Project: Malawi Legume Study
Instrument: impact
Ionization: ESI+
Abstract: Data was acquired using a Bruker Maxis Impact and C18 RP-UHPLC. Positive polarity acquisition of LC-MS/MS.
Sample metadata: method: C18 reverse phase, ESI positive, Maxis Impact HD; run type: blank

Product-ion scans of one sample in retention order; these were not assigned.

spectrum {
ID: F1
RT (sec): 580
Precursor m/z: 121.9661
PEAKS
1. 98.9478 | 0.07
2. 107.0125 | 0.11
3. 121.9662 | 1.00
}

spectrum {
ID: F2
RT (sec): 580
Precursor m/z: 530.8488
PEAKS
1. 87.9783 | 0.09
2. 90.9765 | 0.25
3. 158.9624 | 0.21
4. 226.9499 | 1.00
5. 227.9518 | 0.09
6. 306.0150 | 0.07
7. 387.2785 | 0.07
8. 394.9745 | 0.09
9. 436.9447 | 0.07
10. 529.3391 | 0.14
}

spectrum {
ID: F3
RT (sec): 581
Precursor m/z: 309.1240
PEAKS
1. 175.0131 | 0.53
2. 175.0316 | 0.72
3. 182.8969 | 1.00
4. 220.1322 | 0.47
5. 225.0884 | 0.58
6. 240.9639 | 0.53
7. 244.0659 | 0.83
8. 249.2186 | 0.47
9. 307.1799 | 0.64
}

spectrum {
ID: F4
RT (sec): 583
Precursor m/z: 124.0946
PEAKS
1. 83.0612 | 1.00
2. 84.0402 | 0.36
}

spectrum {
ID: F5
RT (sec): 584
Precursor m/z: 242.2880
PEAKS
1. 107.9669 | 1.00
2. 140.0678 | 0.17
3. 158.9652 | 0.23
4. 175.0338 | 0.23
5. 175.1236 | 0.26
6. 175.9573 | 0.42
7. 213.9805 | 0.32
}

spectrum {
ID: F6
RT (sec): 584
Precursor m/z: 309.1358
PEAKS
1. 124.0908 | 0.64
2. 149.0850 | 0.47
3. 169.0322 | 0.49
4. 172.9906 | 0.66
5. 241.9856 | 0.60
6. 243.0245 | 0.45
7. 263.9675 | 1.00
8. 264.9961 | 0.43
9. 288.1071 | 0.49
10. 307.1621 | 0.81
}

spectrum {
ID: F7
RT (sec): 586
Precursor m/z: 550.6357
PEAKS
1. 87.0442 | 0.02
2. 105.0041 | 0.02
3. 140.9763 | 0.02
4. 175.0392 | 0.02
5. 226.9563 | 0.03
6. 298.3463 | 0.10
7. 299.3499 | 0.04
8. 311.1803 | 0.02
9. 547.3495 | 0.02
10. 550.6292 | 1.00
}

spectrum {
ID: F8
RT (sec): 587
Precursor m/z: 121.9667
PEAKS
1. 121.9653 | 1.00
2. 122.0756 | 0.08
3. 122.0952 | 0.27
4. 122.2827 | 0.05
}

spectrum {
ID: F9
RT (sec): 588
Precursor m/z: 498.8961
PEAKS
1. 90.9753 | 0.39
2. 158.9648 | 0.45
3. 191.0111 | 0.11
4. 226.9537 | 1.00
5. 227.9551 | 0.13
6. 360.1093 | 0.10
7. 362.9245 | 0.12
8. 363.9375 | 0.11
9. 430.9391 | 0.12
10. 497.1505 | 0.10
}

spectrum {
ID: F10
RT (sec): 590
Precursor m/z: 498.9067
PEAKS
1. 90.9770 | 0.41
2. 139.1431 | 0.11
3. 158.9664 | 0.18
4. 161.0226 | 0.12
5. 218.0452 | 0.11
6. 226.9531 | 1.00
7. 252.8755 | 0.11
8. 261.0705 | 0.14
9. 294.9378 | 0.13
10. 436.9626 | 0.11
}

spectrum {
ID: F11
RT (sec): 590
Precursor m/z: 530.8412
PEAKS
1. 90.9751 | 0.09
2. 147.0215 | 0.07
3. 158.9642 | 0.32
4. 195.9619 | 0.05
5. 226.9518 | 1.00
6. 295.2024 | 0.05
7. 338.0088 | 0.05
8. 351.2768 | 0.05
9. 362.9229 | 0.05
10. 393.0172 | 0.05
}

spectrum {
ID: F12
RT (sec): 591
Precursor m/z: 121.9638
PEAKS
1. 120.9639 | 0.14
2. 120.9862 | 0.11
3. 121.0898 | 0.11
4. 121.9658 | 1.00
5. 122.0714 | 0.13
6. 122.0957 | 0.49
}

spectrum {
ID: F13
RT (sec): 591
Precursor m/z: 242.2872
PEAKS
1. 85.1012 | 0.13
2. 90.9756 | 0.03
3. 105.0027 | 0.04
4. 107.9655 | 0.07
5. 138.1077 | 0.04
6. 147.0882 | 0.04
7. 184.8912 | 0.06
8. 199.0981 | 0.06
9. 202.1371 | 0.03
10. 242.2836 | 1.00
}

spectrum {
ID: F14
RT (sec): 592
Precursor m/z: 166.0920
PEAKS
1. 83.9866 | 0.07
2. 122.1343 | 0.09
3. 124.0861 | 1.00
4. 125.0886 | 0.28
5. 136.0621 | 0.05
6. 148.0833 | 0.05
7. 149.0815 | 0.06
8. 150.0330 | 0.06
9. 150.1266 | 0.05
10. 151.0915 | 0.07
}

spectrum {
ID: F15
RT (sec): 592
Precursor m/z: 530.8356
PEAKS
1. 90.9768 | 0.33
2. 120.9879 | 0.06
3. 140.0688 | 0.05
4. 158.9657 | 0.30
5. 170.9598 | 0.05
6. 195.9745 | 0.05
7. 226.9502 | 1.00
8. 227.9581 | 0.12
9. 362.9355 | 0.17
10. 399.8009 | 0.05
}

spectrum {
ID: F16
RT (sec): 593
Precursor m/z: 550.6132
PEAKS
1. 82.9417 | 0.20
2. 90.9751 | 0.30
3. 216.9258 | 0.19
4. 226.9548 | 0.33
5. 298.3099 | 0.16
6. 298.3485 | 1.00
7. 299.3471 | 0.55
8. 306.1087 | 0.15
9. 385.0752 | 0.15
10. 530.3572 | 0.15
}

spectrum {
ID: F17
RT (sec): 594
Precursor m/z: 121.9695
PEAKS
1. 82.0670 | 0.11
2. 121.9664 | 1.00
}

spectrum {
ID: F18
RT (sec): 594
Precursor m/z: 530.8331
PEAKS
1. 90.9749 | 0.12
2. 158.9631 | 0.26
3. 162.9959 | 0.09
4. 177.0144 | 0.07
5. 226.9527 | 1.00
6. 294.9599 | 0.07
7. 362.9151 | 0.08
8. 368.9556 | 0.09
9. 369.9456 | 0.09
10. 492.9601 | 0.06
}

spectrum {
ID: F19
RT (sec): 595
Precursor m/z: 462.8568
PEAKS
1. 80.9488 | 0.18
2. 90.9762 | 0.42
3. 158.9626 | 0.67
4. 195.9700 | 0.10
5. 226.9517 | 1.00
6. 300.9749 | 0.12
7. 326.1998 | 0.08
8. 386.9669 | 0.09
9. 460.3416 | 0.10
10. 461.2686 | 0.12
}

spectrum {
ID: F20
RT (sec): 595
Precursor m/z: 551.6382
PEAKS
1. 96.9237 | 0.04
2. 216.9221 | 0.07
3. 243.9447 | 0.04
4. 298.3481 | 0.34
5. 315.1560 | 0.05
6. 416.9659 | 0.05
7. 418.0578 | 0.04
8. 436.9659 | 0.05
9. 549.2356 | 0.05
10. 551.6323 | 1.00
}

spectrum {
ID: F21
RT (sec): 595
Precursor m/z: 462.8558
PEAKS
1. 90.9756 | 0.72
2. 152.0054 | 0.09
3. 158.9613 | 0.29
4. 226.9520 | 1.00
5. 229.0495 | 0.08
6. 294.9337 | 0.12
7. 326.8750 | 0.09
8. 386.9668 | 0.08
9. 461.2236 | 0.09
10. 461.2800 | 0.14
}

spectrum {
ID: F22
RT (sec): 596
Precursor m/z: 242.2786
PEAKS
1. 90.9772 | 1.00
2. 107.9707 | 0.38
3. 158.9636 | 0.30
4. 172.1195 | 0.50
5. 173.9855 | 0.30
6. 175.9551 | 0.86
7. 195.9706 | 0.29
8. 223.9921 | 0.46
9. 227.1286 | 0.54
}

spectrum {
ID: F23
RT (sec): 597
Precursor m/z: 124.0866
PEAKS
1. 83.0585 | 0.01
2. 124.0862 | 1.00
}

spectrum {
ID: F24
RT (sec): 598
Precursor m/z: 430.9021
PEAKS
1. 90.9763 | 0.08
2. 158.9618 | 0.22
3. 197.0103 | 0.04
4. 226.9504 | 1.00
5. 227.9531 | 0.08
6. 294.9402 | 0.10
7. 428.3174 | 0.10
8. 429.1987 | 0.06
9. 429.2749 | 0.05
10. 429.3061 | 0.05
}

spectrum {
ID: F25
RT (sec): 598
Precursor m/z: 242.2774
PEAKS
1. 85.1034 | 0.05
2. 90.9766 | 0.04
3. 107.9663 | 0.08
4. 129.0391 | 0.04
5. 141.0562 | 0.05
6. 144.0782 | 0.03
7. 175.0298 | 0.14
8. 200.1302 | 0.06
9. 213.9833 | 0.05
10. 242.2814 | 1.00
}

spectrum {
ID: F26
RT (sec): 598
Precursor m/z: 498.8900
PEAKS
1. 90.9760 | 0.57
2. 158.9648 | 0.19
3. 226.9163 | 0.18
4. 226.9525 | 1.00
5. 233.0283 | 0.09
6. 296.9372 | 0.09
7. 362.9218 | 0.14
8. 363.0821 | 0.09
9. 496.8315 | 0.10
10. 497.3202 | 0.11
}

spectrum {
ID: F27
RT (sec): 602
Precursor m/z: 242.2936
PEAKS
1. 90.9736 | 1.00
2. 99.0461 | 0.41
3. 106.9472 | 0.39
4. 136.0805 | 0.48
5. 174.0760 | 0.41
6. 174.1134 | 0.39
7. 179.9834 | 0.68
8. 195.9758 | 0.39
9. 202.1153 | 0.36
}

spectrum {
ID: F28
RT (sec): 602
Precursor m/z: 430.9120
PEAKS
1. 90.9759 | 0.28
2. 141.1386 | 0.07
3. 158.9623 | 0.34
4. 162.9853 | 0.06
5. 197.0014 | 0.06
6. 226.9504 | 1.00
7. 227.9602 | 0.08
8. 362.9207 | 0.06
9. 429.2773 | 0.15
10. 429.3067 | 0.08
}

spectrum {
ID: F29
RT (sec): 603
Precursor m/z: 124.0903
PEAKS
1. 83.0586 | 1.00
}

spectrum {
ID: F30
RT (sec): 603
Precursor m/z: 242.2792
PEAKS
1. 85.0991 | 0.30
2. 90.9740 | 0.36
3. 107.9673 | 1.00
4. 111.1147 | 0.29
5. 124.1071 | 0.27
6. 195.9664 | 0.58
7. 240.1352 | 0.15
}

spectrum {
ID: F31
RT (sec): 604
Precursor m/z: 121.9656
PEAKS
1. 121.9427 | 0.07
2. 121.9655 | 1.00
3. 122.0713 | 0.06
4. 122.0935 | 0.29
}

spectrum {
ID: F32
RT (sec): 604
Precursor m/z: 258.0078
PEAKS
1. 90.9763 | 1.00
2. 104.0067 | 0.13
3. 120.9868 | 0.06
4. 122.9832 | 0.07
5. 135.1145 | 0.10
6. 174.1017 | 0.09
7. 178.1373 | 0.08
8. 190.0200 | 0.09
9. 190.9694 | 0.14
10. 229.1514 | 0.09
}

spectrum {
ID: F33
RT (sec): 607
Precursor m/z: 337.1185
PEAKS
1. 123.0406 | 0.76
2. 134.9916 | 1.00
3. 139.1348 | 0.83
4. 152.0048 | 0.86
5. 190.9690 | 1.00
6. 249.1431 | 0.72
7. 270.9722 | 0.76
8. 276.2719 | 0.76
9. 277.0753 | 0.72
10. 292.9521 | 0.86
}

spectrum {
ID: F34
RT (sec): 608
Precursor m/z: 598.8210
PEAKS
1. 90.9744 | 0.20
2. 158.9608 | 0.15
3. 195.9722 | 0.12
4. 226.9498 | 1.00
5. 239.9851 | 0.09
6. 263.9607 | 0.09
7. 362.9236 | 0.28
8. 504.9213 | 0.10
9. 532.9716 | 0.12
10. 596.5851 | 0.14
}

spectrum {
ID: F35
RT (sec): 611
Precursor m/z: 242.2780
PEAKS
1. 85.1015 | 0.45
2. 87.9782 | 0.22
3. 88.9738 | 0.23
4. 90.9480 | 0.23
5. 90.9772 | 0.62
6. 107.9649 | 1.00
7. 138.9879 | 0.20
8. 142.0920 | 0.21
9. 182.0724 | 0.22
10. 213.0867 | 0.22
}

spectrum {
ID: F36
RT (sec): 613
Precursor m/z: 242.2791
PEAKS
1. 85.1024 | 0.27
2. 90.9817 | 0.21
3. 107.9669 | 1.00
4. 135.0967 | 0.20
5. 172.9812 | 0.24
6. 175.9564 | 0.24
7. 226.1825 | 0.20
}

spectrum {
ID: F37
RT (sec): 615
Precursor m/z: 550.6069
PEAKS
1. 80.9489 | 0.10
2. 120.9891 | 0.11
3. 298.3445 | 1.00
4. 299.3493 | 0.27
5. 312.0853 | 0.11
6. 365.7693 | 0.09
7. 396.9186 | 0.10
8. 397.1787 | 0.10
9. 412.0139 | 0.10
10. 466.0933 | 0.09
}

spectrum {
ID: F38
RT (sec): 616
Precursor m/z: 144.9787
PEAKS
1. 121.9661 | 1.00
2. 123.9658 | 0.04
3. 131.9607 | 0.15
4. 144.9813 | 0.28
}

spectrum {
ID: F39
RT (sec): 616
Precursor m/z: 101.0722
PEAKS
1. 83.0870 | 0.06
2. 101.0711 | 1.00
}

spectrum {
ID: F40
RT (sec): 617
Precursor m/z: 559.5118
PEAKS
1. 82.0759 | 0.06
2. 90.9769 | 0.13
3. 123.0409 | 0.07
4. 158.9598 | 0.10
5. 175.0417 | 0.08
6. 184.8900 | 0.05
7. 226.9488 | 0.30
8. 498.4037 | 0.06
9. 557.4744 | 0.07
10. 559.5170 | 1.00
}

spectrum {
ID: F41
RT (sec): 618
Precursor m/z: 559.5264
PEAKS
1. 90.9776 | 0.45
2. 158.9651 | 0.65
3. 172.9826 | 0.24
4. 216.9189 | 0.33
5. 226.9534 | 1.00
6. 254.9352 | 0.24
7. 326.8726 | 0.23
8. 353.9052 | 0.25
9. 422.8955 | 0.24
10. 556.3771 | 0.26
}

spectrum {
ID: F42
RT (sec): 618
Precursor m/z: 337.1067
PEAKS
1. 134.9998 | 0.08
2. 140.0686 | 0.03
3. 152.0077 | 0.04
4. 153.1656 | 0.04
5. 169.0318 | 0.03
6. 200.9097 | 0.03
7. 204.0231 | 0.03
8. 268.0765 | 0.04
9. 310.9023 | 0.03
10. 337.1044 | 1.00
}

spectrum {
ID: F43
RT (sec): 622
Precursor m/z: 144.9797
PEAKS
1. 121.9656 | 1.00
2. 122.9682 | 0.04
3. 123.9633 | 0.11
4. 131.9628 | 0.10
5. 144.9820 | 0.32
}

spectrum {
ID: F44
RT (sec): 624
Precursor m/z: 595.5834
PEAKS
1. 140.1220 | 0.11
2. 152.9650 | 0.11
3. 158.9634 | 0.11
4. 226.9488 | 1.00
5. 236.2366 | 0.13
6. 300.9397 | 0.16
7. 312.3229 | 0.11
8. 362.9254 | 0.14
9. 368.9700 | 0.16
10. 504.9234 | 0.18
}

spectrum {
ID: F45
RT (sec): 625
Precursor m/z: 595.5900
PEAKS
1. 90.9747 | 0.21
2. 158.9683 | 0.20
3. 226.9486 | 1.00
4. 228.9192 | 0.12
5. 235.9576 | 0.12
6. 263.9583 | 0.32
7. 362.9277 | 0.23
8. 368.9490 | 0.30
9. 392.9449 | 0.14
10. 545.5191 | 0.13
}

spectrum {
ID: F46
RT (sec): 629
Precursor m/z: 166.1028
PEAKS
1. 83.0609 | 0.06
2. 97.0852 | 0.05
3. 107.0592 | 0.04
4. 124.0863 | 0.85
5. 125.0756 | 0.08
6. 148.0874 | 0.08
7. 149.0731 | 0.06
8. 150.0650 | 0.04
9. 150.1163 | 0.04
10. 166.0988 | 1.00
}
